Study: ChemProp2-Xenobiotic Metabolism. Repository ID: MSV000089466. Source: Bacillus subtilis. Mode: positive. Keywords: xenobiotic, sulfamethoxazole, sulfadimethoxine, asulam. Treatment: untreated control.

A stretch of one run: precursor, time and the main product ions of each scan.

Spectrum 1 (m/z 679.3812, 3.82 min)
strong (>30%): 132.0552 74.0971
medium (5-30%): 528.4496 241.1207 219.0768 219.0516 205.1441 204.7860 183.1629 178.1243 134.0523 96.0783 83.8866

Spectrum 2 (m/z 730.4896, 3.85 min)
strong (>30%): 183.1625 74.0971
medium (5-30%): 217.2345 185.1594 147.1858
weak (<5%): 510.1464 403.2919 401.2925 303.3293 294.2248 292.2283 217.2603 184.1664 89.0335

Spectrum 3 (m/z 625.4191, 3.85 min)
strong (>30%): 185.1594 74.0971
medium (5-30%): 303.3439 303.3113 183.1620 147.1859

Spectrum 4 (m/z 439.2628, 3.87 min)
strong (>30%): 74.0971
medium (5-30%): 294.1580 231.1130 218.2487 218.2218 57.0705
weak (<5%): 303.3160 280.1439 250.8791 227.0796 72.0021 69.8901

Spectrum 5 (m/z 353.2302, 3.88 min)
strong (>30%): 353.2310
medium (5-30%): 335.2196 196.0884 144.0446
weak (<5%): 335.1248 307.1559 303.3293 236.0831 161.8917 105.0703 105.0344 50.0159

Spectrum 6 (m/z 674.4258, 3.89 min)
strong (>30%): 183.1627 74.0971
medium (5-30%): 303.3218 299.7753 268.9752 185.1594 147.1856

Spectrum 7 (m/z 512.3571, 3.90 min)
strong (>30%): 74.0971
medium (5-30%): 185.1591 183.1620 147.1857
weak (<5%): 411.1936 303.3301 303.2130 278.2274

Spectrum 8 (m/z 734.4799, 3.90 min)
strong (>30%): 185.1592 183.1624 74.0971
medium (5-30%): 218.1680 147.1857 59.0499
weak (<5%): 405.2859 303.3262 296.2203 193.1888 184.1659 117.0909 80.9216 75.0998

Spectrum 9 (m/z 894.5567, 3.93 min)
strong (>30%): 183.1624 74.0970
medium (5-30%): 405.2858 403.2900 401.3705 401.2971 303.3290 292.2282 235.9623 185.1592 185.1416 179.0306 147.1854 98.8657

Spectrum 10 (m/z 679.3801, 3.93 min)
strong (>30%): 132.0552 74.0971
medium (5-30%): 352.1848 350.1883 243.1197 241.1210 205.1446 183.1623 134.0522 96.0789
weak (<5%): 161.9068 159.1542 71.9745 57.9229

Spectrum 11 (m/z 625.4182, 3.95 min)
strong (>30%): 185.1592 74.0971
medium (5-30%): 303.3268 183.1620 147.1855
weak (<5%): 419.0388 250.8116 116.9998 70.0661 57.0216

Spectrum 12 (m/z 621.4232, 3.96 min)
strong (>30%): 183.1624 74.0971
medium (5-30%): 185.1597 147.1857
weak (<5%): 322.1025 303.3376 218.2464 57.0707

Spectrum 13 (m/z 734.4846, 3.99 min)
strong (>30%): 185.1594 183.1627 74.0971
medium (5-30%): 303.3467 147.1855
weak (<5%): 405.2890 294.2225 80.0686 51.0715

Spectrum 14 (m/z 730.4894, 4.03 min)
strong (>30%): 183.1624 74.0971
medium (5-30%): 292.2289 185.1596 147.1858
weak (<5%): 618.3066 544.7643 403.2892 401.2937 326.8700 294.2260 184.1672 115.0413

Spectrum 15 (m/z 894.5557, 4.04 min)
strong (>30%): 185.1597 183.1625 74.0971
medium (5-30%): 709.4239 554.0676 403.2919 401.2946 325.9525 292.2268 147.1861 68.0005

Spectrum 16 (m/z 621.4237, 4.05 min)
strong (>30%): 183.1625 74.0971
medium (5-30%): 621.4229 185.1596 147.1857
weak (<5%): 184.1659 57.0708

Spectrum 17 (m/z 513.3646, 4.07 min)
strong (>30%): 74.0971 70.0658
medium (5-30%): 355.8353 229.1538 215.1390 188.7834 129.1198 57.0705

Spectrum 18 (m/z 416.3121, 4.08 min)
strong (>30%): 74.0971
medium (5-30%): 212.1637 134.1044 133.1009 86.0970 57.0707
weak (<5%): 184.1697 164.9931 132.1023 87.0441

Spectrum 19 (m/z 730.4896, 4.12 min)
strong (>30%): 183.1624 74.0971
medium (5-30%): 185.1593 147.1857
weak (<5%): 486.3773 403.2903 401.2935 294.2235 292.2277 183.1351 57.0705

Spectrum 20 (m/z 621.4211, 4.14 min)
strong (>30%): 621.4186 74.0971
medium (5-30%): 185.1593 183.1625
weak (<5%): 303.3223 218.1517 218.1270 147.1857 69.0491 69.0444 57.0704

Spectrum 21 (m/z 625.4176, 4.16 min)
strong (>30%): 185.1594 74.0971
medium (5-30%): 303.3183 183.1619 147.1860
weak (<5%): 402.4190 123.8566

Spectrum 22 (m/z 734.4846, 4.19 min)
strong (>30%): 185.1595 183.1626 74.0971
medium (5-30%): 219.0227 218.9968 147.1858
weak (<5%): 303.3246 294.2240 184.1654

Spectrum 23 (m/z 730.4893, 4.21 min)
strong (>30%): 183.1624 74.0971
medium (5-30%): 185.1593 147.1857
weak (<5%): 403.2878 401.2923 294.2230 292.2278 239.1608 220.1831 184.1659 75.1005 57.0707

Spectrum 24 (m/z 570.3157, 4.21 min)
strong (>30%): 132.0553 74.0971
medium (5-30%): 406.1988 205.1440 183.1620 174.2060 138.9147 134.0521 98.0035 96.0788

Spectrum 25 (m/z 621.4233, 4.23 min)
strong (>30%): 183.1625 74.0971
medium (5-30%): 621.4182 185.1595 147.1860
weak (<5%): 220.0264 75.1002 57.0706

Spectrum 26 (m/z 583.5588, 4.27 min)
strong (>30%): 296.2758 114.0724
medium (5-30%): 583.5585 270.2792 85.1017 71.0862 57.0706
weak (<5%): 303.3357 296.3163 295.2796 113.0757 88.0760 70.0656

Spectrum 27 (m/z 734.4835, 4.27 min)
strong (>30%): 185.1593 183.1624 74.0971
medium (5-30%): 147.1856
weak (<5%): 543.4213 523.4949 489.4222 404.9705 313.2623 224.8513 214.1586 201.7706 153.0054 132.0559

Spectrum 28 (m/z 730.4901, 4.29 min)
strong (>30%): 183.1624 74.0971
medium (5-30%): 292.2272 185.1598 147.1859
weak (<5%): 404.4924 403.2893 401.2930 303.3249 298.8678 294.2253 231.7345 184.1647 57.0709

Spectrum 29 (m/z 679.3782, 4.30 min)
strong (>30%): 132.0552 74.0971
medium (5-30%): 352.1846 303.3435 243.1183 241.1204 205.1440 183.1625 134.0526 96.0790
weak (<5%): 612.1330 397.8835 123.9470

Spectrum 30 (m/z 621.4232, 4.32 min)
strong (>30%): 183.1624 74.0971
medium (5-30%): 185.1593 147.1857
weak (<5%): 621.4178 132.1026 57.0706

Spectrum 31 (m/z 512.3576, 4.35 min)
strong (>30%): 74.0971
medium (5-30%): 303.3331 185.1601 183.1618
weak (<5%): 134.1191 67.9941

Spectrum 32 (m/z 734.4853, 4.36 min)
strong (>30%): 185.1599 183.1623 74.0971
medium (5-30%): 303.3391 222.7765 147.1857
weak (<5%): 544.0857 473.0920 372.9210 104.9444

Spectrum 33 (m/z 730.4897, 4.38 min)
strong (>30%): 183.1624 74.0971
medium (5-30%): 185.1594 147.1855
weak (<5%): 456.9598 401.2916 313.3592 303.3469 294.2210 292.2268 184.1652 57.0708

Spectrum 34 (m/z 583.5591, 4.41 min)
strong (>30%): 296.2759
medium (5-30%): 583.5609 295.2804 270.2793 114.0725
weak (<5%): 303.3350 296.3175 290.1372 85.1016 71.0862 70.0655 57.0706

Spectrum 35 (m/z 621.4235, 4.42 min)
strong (>30%): 183.1625 74.0971
medium (5-30%): 185.1595 147.1861
weak (<5%): 505.5367 364.6567 303.3453 303.3091 184.1633 170.9458 57.0706

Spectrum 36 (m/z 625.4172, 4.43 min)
strong (>30%): 185.1592 74.0971
medium (5-30%): 183.1623 147.1860

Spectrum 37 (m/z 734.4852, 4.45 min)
strong (>30%): 185.1593 183.1627 74.0971
medium (5-30%): 217.9464 217.9206 147.1858
weak (<5%): 319.7981 294.2243 195.0338 78.9722

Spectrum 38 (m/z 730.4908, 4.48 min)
strong (>30%): 183.1625 74.0971
medium (5-30%): 185.1597 147.1858
weak (<5%): 403.2907 389.3932 294.2260 292.2279 258.8039 219.8603 184.1650 183.1351 59.0500 57.0707

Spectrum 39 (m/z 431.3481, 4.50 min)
strong (>30%): 74.0971
medium (5-30%): 403.0939 218.9333 106.0507 60.0450 57.0707
weak (<5%): 358.2590 340.2490 303.3343 278.0316 218.9073 204.9124 201.0039 50.9456

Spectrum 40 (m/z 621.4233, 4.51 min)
strong (>30%): 183.1625 74.0971
medium (5-30%): 185.1595 147.1856
weak (<5%): 448.4891 388.1812 343.8917 326.8129 303.3213 57.0708 55.0657

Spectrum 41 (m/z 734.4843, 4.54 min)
strong (>30%): 185.1594 183.1625 74.0971
medium (5-30%): 721.8179 303.3308 184.1658 147.1857
weak (<5%): 102.9633 83.0299 75.1007

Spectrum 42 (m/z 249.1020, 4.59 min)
strong (>30%): 249.1025 189.0660 105.0339
weak (<5%): 231.0996 220.7600 171.0634 170.0593 147.0804 143.0811 132.0525 119.0846 118.0649 116.0496 106.0372

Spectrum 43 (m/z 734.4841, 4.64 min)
strong (>30%): 185.1596 183.1625 74.0971
medium (5-30%): 147.1854
weak (<5%): 459.9393 294.2259 211.8257

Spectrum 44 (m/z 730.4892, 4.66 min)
strong (>30%): 183.1625 74.0971
medium (5-30%): 185.1594 147.1856
weak (<5%): 408.9531 403.2909 401.2915 389.8867 294.2241 292.2274 139.9520 99.9026

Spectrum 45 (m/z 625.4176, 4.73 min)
strong (>30%): 185.1590 183.1624 74.0971
medium (5-30%): 173.0419 150.8951 147.1856 130.8428 99.8828

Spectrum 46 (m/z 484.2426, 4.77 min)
strong (>30%): 423.1883 218.1972 167.9796
medium (5-30%): 484.2400 317.2901 303.3332 233.0867 185.9902 124.9375 120.0663 77.0682 74.0969 69.9317 59.0500

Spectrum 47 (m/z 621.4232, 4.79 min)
strong (>30%): 183.1624 74.0971
medium (5-30%): 185.1593 147.1855
weak (<5%): 621.4286 303.3155 282.9726 75.1005 61.9516

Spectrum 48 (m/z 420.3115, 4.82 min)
strong (>30%): 74.0972
medium (5-30%): 358.2707 303.3459 303.3114 149.0238 72.0895 71.0863 57.0705
weak (<5%): 238.1521 208.9497 178.1192 149.0539 117.9449 111.9310

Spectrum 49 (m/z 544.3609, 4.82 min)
strong (>30%): 74.0972
medium (5-30%): 299.2591 57.0706
weak (<5%): 524.2971 503.6538 503.0533

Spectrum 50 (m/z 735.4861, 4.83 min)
strong (>30%): 735.4871
medium (5-30%): 74.0971
weak (<5%): 522.7401 355.4303 303.3285 184.1650 183.1630

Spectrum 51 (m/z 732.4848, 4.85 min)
strong (>30%): 185.1597 183.1624 74.0971
medium (5-30%): 147.1854 59.0499
weak (<5%): 403.2934 294.2254 292.2276 221.1168 184.1662 70.0658 54.9332

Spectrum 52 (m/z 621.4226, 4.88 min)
strong (>30%): 183.1623 74.0971
medium (5-30%): 621.4158 303.3282 185.1596 147.1854
weak (<5%): 488.5784 168.1892 107.9132

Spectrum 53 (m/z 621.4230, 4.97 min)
strong (>30%): 183.1625 74.0970
medium (5-30%): 185.1591 147.1855
weak (<5%): 493.8940 360.1847 303.3275 59.0497 57.0707 53.0115

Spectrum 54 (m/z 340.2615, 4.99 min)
strong (>30%): 98.9846 74.0971
medium (5-30%): 155.0468 57.0706
weak (<5%): 303.6705 303.3277 211.1091 121.1020 109.1015 106.0503 81.0709 76.0520 76.0399 60.0451

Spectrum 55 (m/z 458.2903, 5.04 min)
strong (>30%): 74.0970
medium (5-30%): 133.0650 57.0706

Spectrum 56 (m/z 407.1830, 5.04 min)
strong (>30%): 407.1826
medium (5-30%): 74.0972
weak (<5%): 303.3244 148.8884 133.0644 110.0280

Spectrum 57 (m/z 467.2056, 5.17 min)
strong (>30%): 467.2036 355.0798 311.0901 242.9546 198.9648
medium (5-30%): 62.9824
weak (<5%): 355.1296 337.0679 311.1311 311.0511 224.9438 74.0968 51.9132 51.9104

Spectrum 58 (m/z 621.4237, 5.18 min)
strong (>30%): 183.1622 74.0971
medium (5-30%): 621.4160 185.1596 147.1853
weak (<5%): 398.0194 337.0115 326.1943 237.8606 90.1194 59.0498 57.0707

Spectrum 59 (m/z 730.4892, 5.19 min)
strong (>30%): 183.1624 74.0970
medium (5-30%): 650.4547 303.3180 292.2288 185.1590 147.1857 59.0499
weak (<5%): 122.0721 88.0916 80.9484 54.0618

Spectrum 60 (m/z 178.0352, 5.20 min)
strong (>30%): 171.0141 155.0192 88.0223
medium (5-30%): 153.0030 119.0496
weak (<5%): 108.0878 62.0007 51.9257

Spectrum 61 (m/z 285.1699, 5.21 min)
strong (>30%): 171.0140
medium (5-30%): 237.0973 221.1025 194.0295 155.0188 153.0033
weak (<5%): 217.7564 197.1367 133.1015 80.9484 75.0273 57.0709 55.0552

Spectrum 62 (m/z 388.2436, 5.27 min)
strong (>30%): 388.2433 358.2327 62.9824
medium (5-30%): 370.2330 340.2222
weak (<5%): 326.2432 314.2419 300.2271 74.0971

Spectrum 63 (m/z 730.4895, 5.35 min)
strong (>30%): 183.1625 74.0971
medium (5-30%): 185.1595 147.1859
weak (<5%): 401.2945 292.2256 194.0858 127.0158 89.0605 59.0497

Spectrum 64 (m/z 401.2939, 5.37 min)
strong (>30%): 74.0971
medium (5-30%): 183.1628
weak (<5%): 343.2213 303.3359 220.1631 220.1407 147.1857 80.9483 57.0706

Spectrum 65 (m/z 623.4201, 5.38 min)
strong (>30%): 183.1623 74.0971
medium (5-30%): 507.2722 185.1595 147.1856 59.0498
weak (<5%): 303.3344 154.0996 133.1007 101.0599 75.1003 69.9039 57.0708 57.0340

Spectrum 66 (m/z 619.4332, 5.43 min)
strong (>30%): 619.4393 74.0971
medium (5-30%): 183.1624
weak (<5%): 508.1966 303.3219 154.8546 147.1857 59.0497 57.0341

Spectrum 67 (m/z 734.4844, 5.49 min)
strong (>30%): 185.1593 183.1623 74.0971
medium (5-30%): 147.1858 59.0499
weak (<5%): 634.7562 405.2894 303.3101 294.2229 184.1655 117.0917 75.1004 57.0707 57.0342

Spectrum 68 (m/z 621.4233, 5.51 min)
strong (>30%): 183.1624 74.0971
medium (5-30%): 185.1593 147.1856
weak (<5%): 59.0499 57.0707

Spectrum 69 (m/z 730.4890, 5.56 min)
strong (>30%): 183.1623 74.0971
medium (5-30%): 185.1593 147.1856 59.0499
weak (<5%): 403.2913 401.2957 294.2238 292.2283 57.0705

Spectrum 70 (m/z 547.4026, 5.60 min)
strong (>30%): 74.0971
medium (5-30%): 418.2514 362.1877 306.1257 303.3354 57.0707
weak (<5%): 492.0495 474.3131 418.7089 250.0621 60.0721

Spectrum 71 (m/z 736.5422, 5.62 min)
strong (>30%): 74.0971
medium (5-30%): 495.2630 218.2348 57.0706
weak (<5%): 607.3864 439.2026 383.1380 185.1592 59.0500

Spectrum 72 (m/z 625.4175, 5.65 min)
strong (>30%): 74.0971
medium (5-30%): 185.1593 183.1621 147.1858 59.0498
weak (<5%): 526.0864 250.2162 224.7585 184.1658 156.1781 75.1003 61.9443 57.0706

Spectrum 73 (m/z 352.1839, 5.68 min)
strong (>30%): 132.0553 74.0971
medium (5-30%): 303.3572 303.3148 134.0524 96.0785
weak (<5%): 336.9703 115.9932 102.8593 57.0705

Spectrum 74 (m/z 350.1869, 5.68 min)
strong (>30%): 132.0552 74.0971
medium (5-30%): 303.3330 96.0786
weak (<5%): 222.7686 171.7956 71.8832

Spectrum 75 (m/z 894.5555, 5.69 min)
strong (>30%): 185.1595 183.1625 74.0971
medium (5-30%): 403.2924 401.2931 303.3575 303.3230 292.2282 204.2578 147.1857
weak (<5%): 293.8692 191.7781 190.0141 135.9776

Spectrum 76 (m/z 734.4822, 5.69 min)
strong (>30%): 185.1595 183.1624 74.0971
medium (5-30%): 147.1859 59.0499
weak (<5%): 303.3439 303.3123 294.2252 196.8437 185.1876 184.1654 117.0913 75.1001 57.0342

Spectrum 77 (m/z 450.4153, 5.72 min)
strong (>30%): 74.0971
medium (5-30%): 303.3263 217.8231 217.7975 57.0706
weak (<5%): 160.9390 154.1989 149.9906 70.9753

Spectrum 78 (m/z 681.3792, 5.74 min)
strong (>30%): 134.0523 132.0553 74.0971
medium (5-30%): 352.1824 303.3384 243.1170 241.1204 207.1400 205.1443 185.1590 183.1626 147.1854 96.0782 59.0498

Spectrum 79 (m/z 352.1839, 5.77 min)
strong (>30%): 132.0551 74.0971
medium (5-30%): 303.3123 134.0523 96.0788
weak (<5%): 303.3523 257.9091 135.9008

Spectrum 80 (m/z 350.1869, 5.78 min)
strong (>30%): 132.0553 74.0971
medium (5-30%): 218.1207 96.0787
weak (<5%): 303.3351 221.1963 160.1505 138.9508 78.8731

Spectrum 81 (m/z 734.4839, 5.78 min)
strong (>30%): 185.1595 183.1625 74.0971
medium (5-30%): 294.2271 147.1860
weak (<5%): 703.2491 403.2873 303.3231 296.2243 186.1622 184.1657 75.1001 59.0497 57.0708

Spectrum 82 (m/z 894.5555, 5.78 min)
strong (>30%): 185.1597 183.1624 74.0971
medium (5-30%): 403.2917 401.2930 303.3545 303.3131 292.2297 147.1858
weak (<5%): 401.2362 345.8984 283.0925 153.0716

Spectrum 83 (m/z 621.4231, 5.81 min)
strong (>30%): 183.1624 74.0971
medium (5-30%): 185.1593 147.1856
weak (<5%): 59.0498 57.0707

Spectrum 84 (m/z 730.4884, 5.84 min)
strong (>30%): 183.1624 74.0971
medium (5-30%): 185.1593 147.1857 59.0499
weak (<5%): 403.2920 401.2948 294.2251 292.2289 184.1660 117.0917 57.0707

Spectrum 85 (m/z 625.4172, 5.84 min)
strong (>30%): 74.0971
medium (5-30%): 217.7624 185.1594 183.1624 147.1861
weak (<5%): 587.2878 545.4023 328.0172 303.3464 303.3153 190.1619 75.1003 59.0499 57.0706

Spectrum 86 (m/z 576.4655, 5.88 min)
strong (>30%): 74.0971
medium (5-30%): 313.2719 303.3260 59.0499 57.0706
weak (<5%): 81.0705

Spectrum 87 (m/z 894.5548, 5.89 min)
strong (>30%): 183.1621 74.0970
medium (5-30%): 656.9669 618.3502 562.5063 423.5206 403.2893 401.2923 185.1600 147.1850

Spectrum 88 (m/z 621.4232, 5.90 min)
strong (>30%): 183.1624 74.0971
medium (5-30%): 185.1593 147.1856
weak (<5%): 75.1003 57.0707

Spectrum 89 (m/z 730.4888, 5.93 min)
strong (>30%): 183.1624 74.0971
medium (5-30%): 292.2295 185.1595 147.1855
weak (<5%): 403.2911 401.2929 294.2255 117.0916 59.0498 57.0706

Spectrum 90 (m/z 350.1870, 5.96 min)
strong (>30%): 132.0554 74.0971
medium (5-30%): 303.3349 96.0789
weak (<5%): 75.0886 57.0705

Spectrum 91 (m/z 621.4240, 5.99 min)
strong (>30%): 183.1624 74.0971
medium (5-30%): 621.4215 303.3426 185.1596 147.1860 59.0499
weak (<5%): 518.0745 87.0814 84.8674
